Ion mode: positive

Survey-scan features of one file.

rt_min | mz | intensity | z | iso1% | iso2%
14.92 | 719.428 | 3.7e1 | - | - | -
14.92 | 759.441 | 6.0e1 | - | - | -
14.92 | 847.493 | 5.4e1 | - | - | -
14.92 | 751.399 | 4.7e1 | - | - | -
14.93 | 748.475 | 1.4e2 | - | - | -
14.93 | 243.884 | 8.3e1 | - | - | -
14.93 | 841.550 | 8.0e1 | - | - | -
14.93 | 595.467 | 5.4e1 | - | - | -
14.93 | 736.496 | 4.5e1 | - | - | -
14.94 | 609.270 | 1.4e2 | - | - | -
14.94 | 805.505 | 3.7e1 | - | - | -
14.95 | 795.510 | 5.9e1 | - | - | -
14.95 | 505.241 | 5.3e1 | - | - | -
14.95 | 933.554 | 4.8e1 | 1 | 63 | -
14.95 | 816.458 | 4.2e1 | - | - | -
14.95 | 145.955 | 3.5e1 | - | - | -
14.96 | 673.428 | 6.6e1 | - | - | -
14.96 | 610.456 | 6.0e1 | - | - | -
14.96 | 513.252 | 4.1e1 | - | - | -
14.96 | 994.568 | 3.8e1 | - | - | -
14.97 | 829.510 | 9.3e1 | - | - | -
14.97 | 675.250 | 6.9e1 | - | - | -
14.97 | 762.212 | 5.2e1 | - | - | -
14.97 | 756.551 | 4.4e1 | - | - | -
14.98 | 691.252 | 9.7e1 | - | - | -
14.98 | 668.261 | 8.8e1 | - | - | -
14.98 | 1280.499 | 8.0e1 | - | - | -
14.98 | 610.272 | 7.3e1 | - | - | -
14.98 | 1260.554 | 7.2e1 | - | - | -
14.98 | 504.238 | 7.0e1 | 2 | 55 | -
14.98 | 736.251 | 3.7e1 | - | - | -
14.99 | 622.545 | 1.4e2 | - | - | -
14.99 | 700.269 | 9.1e1 | - | - | -
14.99 | 681.247 | 8.4e1 | - | - | -
14.99 | 727.171 | 5.4e1 | - | - | -
14.99 | 698.254 | 5.0e1 | - | - | -
14.99 | 1272.518 | 4.5e1 | - | - | -
14.99 | 951.557 | 4.1e1 | - | - | -
14.99 | 1312.527 | 4.1e1 | - | - | -
15.00 | 1273.527 | 1.0e2 | - | - | -
15.00 | 737.271 | 8.9e1 | - | - | -
15.00 | 729.169 | 5.7e1 | - | - | -
15.00 | 696.309 | 5.6e1 | - | - | -
15.00 | 1591.866 | 5.4e1 | - | - | -
15.00 | 1281.515 | 5.3e1 | - | - | -
15.00 | 184.987 | 5.2e1 | - | - | -
15.00 | 754.509 | 3.7e1 | - | - | -
15.00 | 862.495 | 3.7e1 | - | - | -
15.00 | 504.736 | 3.6e1 | - | - | -
15.01 | 721.277 | 1.5e2 | - | - | -
15.01 | 1255.515 | 1.1e2 | 1 | 98 | -
15.01 | 715.264 | 1.0e2 | - | - | -
15.01 | 1279.496 | 9.8e1 | - | - | -
15.01 | 489.352 | 7.5e1 | - | - | -
15.01 | 684.271 | 6.3e1 | - | - | -
15.01 | 731.259 | 6.1e1 | - | - | -
15.01 | 506.202 | 5.1e1 | - | - | -
15.01 | 744.286 | 4.5e1 | - | - | -
15.01 | 1308.516 | 3.9e1 | - | - | -
15.01 | 1864.799 | 3.9e1 | - | - | -
15.02 | 1589.848 | 8.1e1 | - | - | -
15.02 | 668.253 | 8.0e1 | - | - | -
15.02 | 692.261 | 7.9e1 | - | - | -
15.02 | 628.490 | 7.7e1 | - | - | -
15.02 | 1289.529 | 7.3e1 | 1 | 76 | -
15.02 | 711.286 | 7.2e1 | - | - | -
15.02 | 684.258 | 7.1e1 | - | - | -
15.02 | 1307.530 | 6.5e1 | 1 | 66 | -
15.02 | 887.413 | 6.5e1 | - | - | -
15.02 | 706.289 | 5.7e1 | - | - | -
15.02 | 716.413 | 4.8e1 | - | - | -
15.02 | 753.493 | 4.5e1 | - | - | -
15.02 | 1309.560 | 4.5e1 | - | - | -
15.03 | 645.406 | 1.5e2 | 1 | 47 | -
15.03 | 725.463 | 9.3e1 | - | - | -
15.03 | 1291.539 | 8.7e1 | 1 | 57 | 36
15.03 | 735.260 | 8.5e1 | - | - | -
15.03 | 697.269 | 6.9e1 | - | - | -
15.03 | 674.274 | 5.7e1 | - | - | -
15.03 | 674.441 | 4.6e1 | - | - | -
15.03 | 1272.502 | 4.4e1 | - | - | -
15.03 | 753.273 | 4.2e1 | - | - | -
15.03 | 726.281 | 1.4e2 | - | - | -
15.03 | 657.277 | 1.3e2 | - | - | -
15.03 | 663.414 | 1.3e2 | - | - | -
15.03 | 690.287 | 1.2e2 | - | - | -
15.03 | 1273.531 | 9.9e1 | 1 | 81 | 108
15.03 | 742.277 | 8.2e1 | 1 | 69 | -
15.03 | 722.288 | 6.8e1 | - | - | -
15.03 | 841.555 | 6.8e1 | - | - | -
15.03 | 728.290 | 6.4e1 | - | - | -
15.03 | 738.285 | 6.4e1 | 1 | 69 | 57
15.03 | 661.252 | 6.3e1 | - | - | -
15.03 | 729.180 | 6.1e1 | - | - | -
15.03 | 678.304 | 4.9e1 | - | - | -
15.03 | 515.365 | 3.9e1 | - | - | -
15.03 | 763.199 | 3.5e1 | - | - | -
15.04 | 710.284 | 1.2e2 | - | - | -
15.04 | 409.197 | 9.4e1 | 2 | 54 | -
15.04 | 702.268 | 9.2e1 | - | - | -
15.04 | 715.253 | 9.1e1 | - | - | -
15.04 | 628.475 | 8.9e1 | - | - | -
15.04 | 879.557 | 8.6e1 | 1 | 63 | -
15.04 | 541.391 | 8.1e1 | - | - | -
15.04 | 531.371 | 7.9e1 | - | - | -
15.04 | 676.265 | 7.6e1 | - | - | -
15.04 | 812.539 | 7.6e1 | - | - | -
15.04 | 667.244 | 7.2e1 | - | - | -
15.04 | 905.490 | 5.3e1 | - | - | -
15.04 | 666.275 | 4.1e1 | - | - | -
15.05 | 717.274 | 9.8e1 | - | - | -
15.05 | 627.295 | 9.3e1 | - | - | -
15.05 | 626.467 | 7.5e1 | - | - | -
15.06 | 771.497 | 1.3e2 | - | - | -
15.06 | 695.299 | 1.1e2 | - | - | -
15.06 | 513.357 | 9.1e1 | 1 | 53 | -
15.06 | 692.271 | 8.3e1 | - | - | -
15.06 | 682.258 | 8.2e1 | - | - | -
15.06 | 100.011 | 8.2e1 | - | - | -
15.06 | 885.428 | 7.3e1 | - | - | -
15.06 | 823.538 | 6.7e1 | - | - | -
15.06 | 664.424 | 5.9e1 | - | - | -
15.06 | 698.271 | 5.7e1 | - | - | -
15.06 | 712.293 | 5.1e1 | - | - | -
15.06 | 730.184 | 4.8e1 | - | - | -
15.06 | 863.415 | 4.1e1 | - | - | -
15.06 | 1347.448 | 3.5e1 | 1 | 83 | -
15.06 | 1014.630 | 3.4e1 | - | - | -
15.07 | 626.067 | 1.5e2 | - | - | -
15.07 | 598.422 | 9.2e1 | - | - | -
15.07 | 691.267 | 8.9e1 | - | - | -
15.07 | 863.572 | 6.8e1 | - | - | -
15.07 | 609.278 | 6.2e1 | - | - | -
15.07 | 307.226 | 5.3e1 | - | - | -
15.07 | 1383.752 | 5.2e1 | - | - | -
15.07 | 798.942 | 5.1e1 | 1 | 78 | -
15.07 | 724.277 | 4.5e1 | - | - | -
15.07 | 487.341 | 4.5e1 | - | - | -
15.07 | 658.270 | 4.4e1 | - | - | -
15.07 | 790.946 | 4.0e1 | - | - | -
15.08 | 683.263 | 1.1e2 | - | - | -
15.08 | 660.249 | 9.5e1 | - | - | -
15.08 | 503.350 | 9.2e1 | - | - | -
15.08 | 626.587 | 8.5e1 | - | - | -
15.08 | 665.266 | 6.6e1 | - | - | -
15.08 | 718.276 | 5.6e1 | - | - | -
15.08 | 698.260 | 4.8e1 | - | - | -
15.08 | 1383.787 | 4.6e1 | - | - | -
15.08 | 712.280 | 4.3e1 | - | - | -
15.08 | 716.259 | 4.2e1 | - | - | -
15.08 | 717.428 | 3.5e1 | - | - | -
15.09 | 111.520 | 5.0e1 | - | - | -
15.09 | 621.653 | 4.6e1 | - | - | -
15.09 | 822.537 | 1.3e2 | - | - | -
15.09 | 820.472 | 8.7e1 | - | - | -
15.09 | 678.199 | 6.0e1 | - | - | -
15.09 | 331.282 | 5.3e1 | - | - | -
15.10 | 790.461 | 7.4e1 | - | - | -
15.10 | 738.509 | 6.1e1 | - | - | -
15.10 | 791.952 | 5.9e1 | - | - | -
15.10 | 994.554 | 4.6e1 | - | - | -
15.10 | 935.585 | 3.9e1 | - | - | -
15.11 | 813.446 | 8.2e1 | - | - | -
15.11 | 691.442 | 7.5e1 | - | - | -
15.11 | 990.554 | 7.3e1 | - | - | -
15.11 | 863.546 | 6.1e1 | - | - | -
15.11 | 735.407 | 6.1e1 | - | - | -
15.11 | 515.358 | 5.4e1 | - | - | -
15.11 | 661.241 | 5.3e1 | - | - | -
15.11 | 189.998 | 4.3e1 | - | - | -
15.11 | 809.404 | 4.1e1 | - | - | -
15.11 | 555.373 | 3.7e1 | - | - | -
15.12 | 770.474 | 1.1e2 | - | - | -
15.12 | 496.241 | 8.2e1 | 2 | 53 | -
15.12 | 673.437 | 8.0e1 | - | - | -
15.12 | 971.620 | 6.5e1 | - | - | -
15.12 | 838.536 | 5.6e1 | - | - | -
15.13 | 755.491 | 1.0e2 | - | - | -
15.13 | 402.200 | 9.5e1 | 2 | 50 | -
15.13 | 984.588 | 7.9e1 | 1 | 57 | -
15.13 | 595.467 | 6.6e1 | - | - | -
15.13 | 565.419 | 6.0e1 | - | - | -
15.13 | 736.489 | 5.7e1 | - | - | -
15.13 | 878.540 | 5.6e1 | - | - | -
15.13 | 665.406 | 5.5e1 | - | - | -
15.13 | 661.403 | 4.6e1 | - | - | -
15.14 | 793.437 | 1.1e2 | - | - | -
15.14 | 617.421 | 1.0e2 | 1 | 43 | -
15.14 | 709.462 | 8.6e1 | 1 | 69 | -
15.14 | 713.360 | 8.5e1 | - | - | -
15.14 | 539.372 | 8.3e1 | - | - | -
15.14 | 503.346 | 7.3e1 | - | - | -
15.14 | 557.380 | 6.4e1 | - | - | -
15.14 | 692.446 | 5.9e1 | - | - | -
15.14 | 858.426 | 5.1e1 | - | - | -
15.14 | 949.506 | 4.2e1 | - | - | -
15.14 | 391.282 | 4.0e1 | - | - | -
15.14 | 719.408 | 1.2e2 | - | - | -
15.14 | 115.965 | 1.2e2 | - | - | -
15.14 | 754.473 | 1.2e2 | - | - | -
15.14 | 970.614 | 9.9e1 | - | - | -
15.14 | 679.363 | 8.0e1 | - | - | -
15.14 | 701.427 | 7.5e1 | - | - | -
15.14 | 821.438 | 6.7e1 | - | - | -
15.14 | 602.440 | 5.5e1 | - | - | -
15.14 | 871.402 | 5.5e1 | - | - | -
15.14 | 870.434 | 5.2e1 | - | - | -
15.14 | 979.570 | 4.5e1 | - | - | -
15.15 | 673.426 | 1.0e2 | 1 | 68 | -
15.15 | 852.564 | 8.0e1 | - | - | -
15.15 | 691.450 | 7.7e1 | - | - | -
15.15 | 101.009 | 5.6e1 | - | - | -
15.15 | 314.276 | 4.7e1 | - | - | -
15.15 | 567.411 | 4.2e1 | - | - | -
15.15 | 985.567 | 3.9e1 | - | - | -
15.16 | 636.427 | 9.8e1 | 1 | 50 | -
15.16 | 689.277 | 8.0e1 | - | - | -
15.16 | 633.430 | 7.4e1 | - | - | -
15.16 | 663.379 | 6.9e1 | - | - | -
15.16 | 857.489 | 6.2e1 | - | - | -
15.16 | 707.459 | 5.6e1 | 1 | 67 | -
15.16 | 640.289 | 5.2e1 | - | - | -
15.16 | 239.237 | 3.6e1 | - | - | -
15.16 | 868.572 | 3.5e1 | - | - | -
15.17 | 685.273 | 9.2e1 | - | - | -
15.17 | 633.416 | 7.5e1 | 1 | 58 | -
15.17 | 243.883 | 7.0e1 | - | - | -
15.17 | 649.409 | 6.7e1 | - | - | -
15.17 | 705.412 | 6.5e1 | - | - | -
15.17 | 631.406 | 6.2e1 | - | - | -
15.17 | 689.412 | 5.7e1 | - | - | -
15.17 | 837.455 | 5.3e1 | - | - | -
15.17 | 718.436 | 3.7e1 | - | - | -
15.17 | 688.425 | 3.5e1 | - | - | -
15.17 | 496.742 | 3.5e1 | - | - | -
15.18 | 832.496 | 8.2e1 | - | - | -
15.18 | 838.548 | 7.5e1 | 1 | 52 | -
15.18 | 381.239 | 5.8e1 | - | - | -
15.18 | 533.377 | 3.9e1 | - | - | -
15.18 | 369.297 | 3.8e1 | - | - | -
15.19 | 752.492 | 1.2e2 | 1 | 67 | -
15.19 | 691.282 | 1.1e2 | - | - | -
15.19 | 703.279 | 7.7e1 | - | - | -
15.19 | 712.456 | 7.2e1 | - | - | -
15.19 | 842.527 | 6.4e1 | - | - | -
15.19 | 117.961 | 5.3e1 | - | - | -
15.19 | 851.514 | 5.0e1 | - | - | -
15.19 | 674.297 | 4.4e1 | - | - | -
15.20 | 675.297 | 7.4e1 | - | - | -
15.20 | 899.479 | 5.8e1 | - | - | -
15.20 | 848.483 | 5.0e1 | - | - | -
15.20 | 572.466 | 5.0e1 | - | - | -
15.20 | 674.443 | 4.5e1 | - | - | -
15.20 | 766.501 | 4.0e1 | - | - | -
15.20 | 188.961 | 3.6e1 | - | - | -
15.20 | 847.491 | 1.0e2 | - | - | -
15.20 | 504.237 | 9.3e1 | - | - | -
15.20 | 658.293 | 9.1e1 | - | - | -
15.20 | 826.547 | 7.7e1 | - | - | -
15.20 | 701.282 | 5.4e1 | - | - | -
15.20 | 602.446 | 4.6e1 | - | - | -
15.20 | 705.280 | 3.9e1 | - | - | -
15.21 | 673.288 | 8.6e1 | - | - | -
15.21 | 665.394 | 6.6e1 | - | - | -
15.21 | 688.295 | 6.5e1 | - | - | -
15.21 | 947.504 | 6.3e1 | - | - | -
15.21 | 765.456 | 5.9e1 | - | - | -
15.21 | 730.434 | 5.9e1 | - | - | -
15.21 | 700.445 | 5.0e1 | - | - | -
15.21 | 537.411 | 4.9e1 | - | - | -
15.21 | 391.279 | 3.8e1 | - | - | -
15.21 | 432.220 | 3.6e1 | - | - | -
15.22 | 760.472 | 5.4e1 | - | - | -
15.22 | 605.238 | 4.6e1 | - | - | -
15.22 | 1209.517 | 3.9e1 | - | - | -
15.23 | 149.023 | 7.4e1 | - | - | -
15.23 | 843.501 | 6.2e1 | - | - | -
15.23 | 660.415 | 5.5e1 | - | - | -
15.23 | 707.272 | 5.5e1 | - | - | -
15.23 | 951.568 | 5.0e1 | - | - | -
15.23 | 618.416 | 5.0e1 | - | - | -
15.23 | 690.270 | 3.6e1 | - | - | -
15.23 | 543.374 | 3.6e1 | - | - | -
15.23 | 813.428 | 3.5e1 | - | - | -
15.24 | 112.016 | 1.4e2 | - | - | -
15.24 | 819.453 | 1.3e2 | - | - | -
15.24 | 711.356 | 1.1e2 | - | - | -
15.24 | 707.443 | 6.6e1 | - | - | -
15.24 | 756.552 | 6.3e1 | - | - | -
15.24 | 1213.541 | 5.7e1 | - | - | -
15.24 | 823.536 | 5.1e1 | - | - | -
15.24 | 660.270 | 5.0e1 | - | - | -
15.24 | 704.288 | 4.7e1 | - | - | -
15.25 | 519.389 | 1.1e2 | - | - | -
15.25 | 699.411 | 9.3e1 | - | - | -
15.25 | 810.401 | 7.2e1 | - | - | -
15.25 | 764.461 | 7.0e1 | - | - | -
15.25 | 703.467 | 6.7e1 | - | - | -
15.25 | 856.421 | 5.2e1 | - | - | -
15.25 | 772.484 | 5.1e1 | - | - | -
15.25 | 226.180 | 5.0e1 | - | - | -
15.25 | 870.390 | 3.9e1 | - | - | -
15.25 | 555.369 | 1.4e2 | - | - | -
15.25 | 409.197 | 1.4e2 | 2 | 49 | -
15.25 | 677.356 | 1.4e2 | - | - | -
15.25 | 751.385 | 1.3e2 | - | - | -
15.25 | 867.420 | 7.9e1 | - | - | -
15.25 | 773.388 | 7.8e1 | - | - | -
15.25 | 659.385 | 6.6e1 | - | - | -
15.25 | 307.225 | 6.1e1 | - | - | -
15.25 | 504.738 | 6.0e1 | - | - | -
15.25 | 706.409 | 5.4e1 | - | - | -
15.25 | 628.285 | 4.5e1 | - | - | -
15.25 | 516.352 | 4.2e1 | - | - | -
15.26 | 628.467 | 1.3e2 | - | - | -
15.26 | 677.368 | 1.3e2 | - | - | -
15.26 | 767.493 | 1.1e2 | - | - | -
15.26 | 673.279 | 1.0e2 | 1 | 47 | 86
15.26 | 645.401 | 8.9e1 | 1 | 53 | -
15.26 | 410.194 | 7.9e1 | 2 | 51 | -
15.26 | 656.280 | 7.4e1 | - | - | -
15.26 | 789.939 | 6.8e1 | - | - | -
15.26 | 706.397 | 6.0e1 | - | - | -
15.26 | 848.528 | 5.9e1 | - | - | -
15.26 | 976.550 | 5.9e1 | - | - | -
15.26 | 1214.540 | 5.7e1 | 1 | 55 | -
15.26 | 531.369 | 4.9e1 | - | - | -
15.26 | 513.352 | 4.7e1 | - | - | -
15.26 | 863.436 | 4.7e1 | - | - | -
15.26 | 676.288 | 4.1e1 | - | - | -
15.26 | 981.502 | 3.5e1 | - | - | -
15.27 | 711.362 | 1.2e2 | - | - | -
15.27 | 735.403 | 1.1e2 | - | - | -
15.27 | 607.272 | 1.0e2 | - | - | -
15.27 | 863.551 | 8.8e1 | - | - | -
15.27 | 776.446 | 8.3e1 | - | - | -
15.27 | 725.448 | 7.3e1 | - | - | -
15.27 | 138.980 | 7.3e1 | - | - | -
15.27 | 615.263 | 7.1e1 | - | - | -
15.27 | 741.448 | 5.3e1 | - | - | -
15.27 | 649.420 | 5.1e1 | - | - | -
15.27 | 349.130 | 5.0e1 | - | - | -
15.27 | 694.289 | 4.9e1 | - | - | -
15.27 | 769.396 | 4.5e1 | - | - | -
15.27 | 667.291 | 4.4e1 | - | - | -
15.27 | 605.234 | 3.9e1 | - | - | -
15.28 | 276.266 | 1.5e2 | 1 | 23 | -
15.28 | 601.440 | 1.2e2 | - | - | -
15.28 | 609.275 | 1.1e2 | - | - | -
15.28 | 627.280 | 1.1e2 | - | - | -
15.28 | 626.278 | 1.1e2 | - | - | -
15.28 | 640.269 | 9.5e1 | - | - | -
15.28 | 608.265 | 8.4e1 | - | - | -
15.28 | 715.407 | 8.1e1 | - | - | -
15.28 | 663.405 | 7.5e1 | - | - | -
15.28 | 673.434 | 5.7e1 | - | - | -
15.28 | 738.499 | 5.1e1 | - | - | -
15.28 | 690.416 | 4.7e1 | - | - | -
15.28 | 228.193 | 4.2e1 | - | - | -
15.28 | 541.395 | 3.8e1 | - | - | -
15.29 | 515.339 | 1.2e2 | - | - | -
15.29 | 770.463 | 1.1e2 | - | - | -
15.29 | 729.347 | 6.3e1 | - | - | -
15.29 | 556.377 | 5.5e1 | - | - | -
15.29 | 690.394 | 4.9e1 | - | - | -
15.29 | 689.403 | 4.5e1 | - | - | -
15.29 | 572.468 | 4.2e1 | - | - | -
15.29 | 595.116 | 3.8e1 | - | - | -
15.29 | 798.947 | 3.8e1 | - | - | -
15.30 | 775.430 | 1.3e2 | - | - | -
15.30 | 475.304 | 8.4e1 | 1 | 34 | -
15.30 | 611.286 | 6.6e1 | - | - | -
15.30 | 594.648 | 4.9e1 | - | - | -
15.30 | 976.570 | 4.4e1 | - | - | -
15.31 | 590.485 | 8.4e1 | - | - | -
15.31 | 764.467 | 7.0e1 | - | - | -
15.31 | 900.488 | 4.5e1 | - | - | -
15.31 | 719.424 | 1.2e2 | 1 | 49 | -
15.31 | 774.518 | 1.1e2 | - | - | -
15.31 | 740.525 | 6.0e1 | - | - | -
15.31 | 140.986 | 5.7e1 | - | - | -
15.31 | 184.985 | 5.5e1 | - | - | -
15.31 | 596.011 | 5.1e1 | - | - | -
15.31 | 349.229 | 4.5e1 | - | - | -
15.32 | 827.488 | 1.2e2 | - | - | -
15.32 | 595.480 | 1.2e2 | - | - | -
15.32 | 736.493 | 4.7e1 | - | - | -
15.33 | 611.279 | 8.9e1 | 1 | 46 | -
15.33 | 610.275 | 5.6e1 | - | - | -
15.34 | 1021.547 | 9.2e1 | 1 | 66 | 33
15.34 | 520.249 | 5.5e1 | - | - | -
15.34 | 713.352 | 4.2e1 | - | - | -
15.35 | 1021.557 | 9.6e1 | 1 | 63 | 32
15.35 | 808.532 | 9.3e1 | - | - | -
15.35 | 641.473 | 8.1e1 | - | - | -
15.35 | 1002.629 | 7.2e1 | - | - | -
15.35 | 521.256 | 4.1e1 | - | - | -
15.35 | 679.386 | 3.8e1 | - | - | -
15.36 | 629.459 | 4.9e1 | - | - | -
15.36 | 979.518 | 4.3e1 | - | - | -
